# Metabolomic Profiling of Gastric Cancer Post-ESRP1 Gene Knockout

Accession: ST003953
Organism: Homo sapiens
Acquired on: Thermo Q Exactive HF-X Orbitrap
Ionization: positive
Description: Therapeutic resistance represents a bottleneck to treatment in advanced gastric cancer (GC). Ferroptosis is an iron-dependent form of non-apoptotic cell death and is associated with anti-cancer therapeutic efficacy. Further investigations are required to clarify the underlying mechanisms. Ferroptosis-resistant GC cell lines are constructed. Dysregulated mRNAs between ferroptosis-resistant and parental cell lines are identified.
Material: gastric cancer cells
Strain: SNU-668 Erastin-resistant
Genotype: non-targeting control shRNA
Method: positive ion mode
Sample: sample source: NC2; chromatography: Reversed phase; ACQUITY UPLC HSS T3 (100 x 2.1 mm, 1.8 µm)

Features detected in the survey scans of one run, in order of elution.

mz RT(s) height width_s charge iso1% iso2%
182.0328 354 7.8e6 15 - - -
264.9896 354 1.5e6 12 - - -
494.2799 354 1.4e6 7 - - -
142.0533 354 1.2e6 10 - - -
179.0537 354 9.6e5 14 - - -
258.9812 354 8.4e5 7 - - -
187.0562 354 2.7e6 14 - - -
94.0489 354 1.6e6 11 - - -
83.0478 354 8.9e5 6 - - -
125.1122 354 8.7e5 10 - - -
473.3505 355 5.8e6 12 1 20 -
184.0984 355 2.0e6 14 - - -
161.0380 355 1.2e6 19 - - -
282.0052 355 1.0e6 6 - - -
100.0503 355 9.6e5 6 - - -
513.3622 355 5.0e6 4 1 28 -
94.5440 355 3.3e6 13 - - -
269.2007 355 2.2e6 4 - - -
201.0637 355 1.4e7 18 1 12 -
265.9856 355 4.8e6 12 - - -
144.0687 355 4.3e6 7 - - -
551.3181 355 3.5e6 5 1 27 -
334.2945 355 2.7e6 3 - - -
268.1694 355 2.4e6 4 - - -
200.1129 355 2.2e6 17 - - -
357.2196 355 1.9e6 2 - - -
442.3360 355 1.7e6 3 - - -
94.0286 355 1.5e6 11 - - -
179.0682 355 9.9e5 48 - - -
222.0918 356 2.9e6 15 - - -
267.9830 356 1.8e6 13 - - -
398.2047 356 1.6e6 10 - - -
181.0820 356 1.5e6 18 - - -
130.0738 356 1.2e6 10 - - -
214.1799 356 1.2e6 3 - - -
217.1156 356 1.1e6 11 - - -
94.0632 356 1.0e6 9 - - -
84.0859 356 8.9e5 5 - - -
184.0300 356 3.7e6 15 - - -
202.2162 356 3.1e6 2 - - -
447.2919 356 2.0e6 3 - - -
236.0307 357 1.9e6 2 - - -
86.0969 357 1.1e6 15 - - -
356.0940 357 1.1e6 2 - - -
221.1595 357 9.8e5 22 - - -
144.1381 357 3.9e6 2 - - -
74.0328 357 3.9e6 7 - - -
232.1362 357 3.6e6 2 - - -
130.0862 357 1.4e6 13 - - -
148.0967 357 1.2e6 9 - - -
172.1331 357 1.2e6 7 - - -
163.1327 357 1.0e6 3 - - -
382.1534 358 3.8e6 3 - - -
182.1538 358 1.2e6 3 - - -
114.5585 358 8.8e5 3 - - -
687.2140 358 1.2e7 5 1 37 -
226.1798 358 3.3e6 3 - - -
355.0951 358 2.9e6 6 2 51 -
244.1903 358 1.9e6 2 - - -
571.4040 358 1.7e6 5 - - -
353.1155 358 1.5e6 6 - - -
225.1449 358 1.2e6 7 - - -
375.6086 358 1.2e6 6 - - -
106.0865 358 1.0e6 8 - - -
391.2813 358 8.7e5 6 - - -
160.0426 358 8.4e5 3 - - -
588.4305 359 1.3e7 3 1 25 -
593.3860 359 6.7e6 5 1 33 -
199.1802 359 4.9e6 4 - - -
105.0700 359 2.0e6 4 - - -
609.3602 359 1.4e6 3 - - -
709.1886 359 1.4e6 4 - - -
309.1261 359 1.1e6 5 - - -
113.1075 359 1.0e6 11 - - -
209.0805 359 1.4e7 3 1 11 -
245.0779 359 1.4e7 2 1 13 -
467.1542 359 8.4e6 2 - - -
103.1120 359 7.8e6 7 1 11 -
327.1182 359 7.4e6 2 - - -
291.0707 359 7.0e6 3 1 18 14
164.0629 359 6.9e6 2 2 29 -
191.0700 359 6.8e6 2 - - -
227.0661 359 6.1e6 3 - - -
332.0970 359 6.1e6 2 - - -
246.0971 359 6.0e6 2 - - -
147.5396 359 4.6e6 2 - - -
136.0318 359 3.2e6 2 - - -
84.0781 359 3.1e6 8 - - -
190.0496 359 3.0e6 2 - - -
304.1022 359 2.9e6 2 - - -
261.0517 359 2.8e6 2 - - -
205.0857 359 2.4e6 3 - - -
173.0672 359 2.1e6 14 - - -
218.5635 359 2.0e6 2 - - -
309.0813 359 1.6e6 2 - - -
344.0502 359 1.5e6 2 - - -
290.0867 359 1.4e6 2 - - -
425.2236 359 1.4e6 12 - - -
419.1028 359 1.2e6 2 - - -
460.2680 359 9.2e5 3 - - -
365.1801 360 5.4e6 2 - - -
351.1280 360 5.1e6 3 - - -
286.0918 360 4.3e6 3 - - -
121.0285 360 3.5e6 3 - - -
167.0337 360 3.3e6 3 - - -
267.0598 360 2.6e6 3 - - -
305.1226 360 2.2e6 2 - - -
260.1127 360 1.7e6 2 - - -
689.2134 360 1.6e6 4 - - -
283.0335 360 1.4e6 2 - - -
320.1701 360 1.3e6 2 - - -
255.1560 360 1.3e6 4 - - -
151.0725 360 1.1e6 3 - - -
166.0861 360 2.9e6 30 - - -
250.1771 360 2.1e6 3 - - -
505.3334 360 1.3e6 2 - - -
500.3779 360 1.0e6 3 - - -
228.1955 361 7.9e6 3 - - -
193.6543 361 2.9e6 12 - - -
417.2772 361 2.5e6 5 - - -
86.0879 361 1.2e6 4 - - -
226.0925 361 3.8e6 2 - - -
242.2111 361 3.8e6 2 - - -
211.1802 361 3.6e6 3 - - -
406.3518 361 2.4e6 2 - - -
646.4720 361 2.4e6 3 - - -
206.0769 361 2.1e6 2 - - -
104.0626 361 1.8e6 5 - - -
145.0497 361 1.6e6 2 - - -
94.0651 361 1.2e6 10 - - -
398.1639 362 7.6e6 2 2 64 -
225.5913 362 7.4e6 2 - - -
246.1045 362 6.5e6 2 2 31 -
445.1253 362 6.4e6 2 1 42 45
83.0608 362 5.2e6 43 - - -
165.5628 362 4.4e6 2 2 32 -
234.5967 362 3.8e6 2 - - -
369.1687 362 3.5e6 3 - - -
255.6200 362 3.4e6 2 - - -
255.1096 362 3.1e6 2 - - -
214.0834 362 2.6e6 2 - - -
296.2559 362 2.0e6 3 - - -
472.1442 362 2.0e6 2 - - -
119.0492 362 2.0e6 3 - - -
163.1115 362 1.6e6 4 - - -
430.2214 362 1.3e6 2 - - -
129.0546 362 1.2e6 2 - - -
488.2631 362 1.3e7 2 1 31 -
272.2578 362 8.0e6 3 - - -
118.0652 362 7.2e6 4 - - -
93.0702 362 3.6e6 3 - - -
466.2215 362 2.8e6 2 - - -
474.2840 362 2.6e6 3 - - -
95.0494 362 2.4e6 3 - - -
651.4271 362 2.2e6 3 - - -
88.0219 362 1.2e6 3 - - -
419.2772 362 1.1e6 7 - - -
135.1167 362 9.7e5 4 - - -
79.0547 362 1.3e6 6 - - -
393.2850 363 1.2e7 3 1 23 -
290.2683 363 7.3e6 3 1 18 -
327.1407 363 7.2e6 3 1 16 -
305.1585 363 4.4e6 3 - - -
215.1574 363 3.5e6 3 - - -
270.3151 363 3.1e6 2 - - -
134.0711 363 2.7e6 12 - - -
373.1337 363 2.2e6 2 - - -
200.2370 363 1.8e6 2 - - -
343.1145 363 1.7e6 2 - - -
436.3158 363 1.4e6 2 - - -
139.9878 363 9.6e5 5 - - -
158.1538 363 1.5e7 3 1 9 -
246.1518 363 1.3e7 3 1 14 -
398.2405 363 1.2e7 3 1 21 -
477.3426 363 1.2e7 2 1 27 -
463.3631 363 7.9e6 3 1 28 -
414.2143 363 2.7e6 3 - - -
74.0606 363 2.7e6 39 - - -
421.3164 363 1.8e6 2 - - -
214.2526 363 1.8e6 3 - - -
171.1490 363 1.6e6 37 - - -
112.8959 363 1.6e6 2 - - -
226.1222 363 1.5e6 3 - - -
186.2215 363 1.2e6 2 - - -
227.1572 363 1.0e6 2 - - -
111.0204 364 2.3e6 21 - - -
286.3100 364 2.2e6 2 - - -
350.2531 364 1.5e6 7 - - -
244.2631 364 6.8e6 5 1 19 -
286.2733 364 2.2e6 4 - - -
212.2370 365 1.5e6 2 - - -
219.0939 365 1.4e7 3 2 43 -
239.6070 365 8.7e6 3 2 30 -
104.0624 365 4.3e6 3 - - -
260.1203 365 3.5e6 3 - - -
269.6357 365 2.5e6 3 2 46 -
370.2943 365 2.0e6 3 - - -
447.2564 365 1.8e6 5 - - -
83.0496 365 1.6e6 6 - - -
89.0601 365 1.3e6 25 - - -
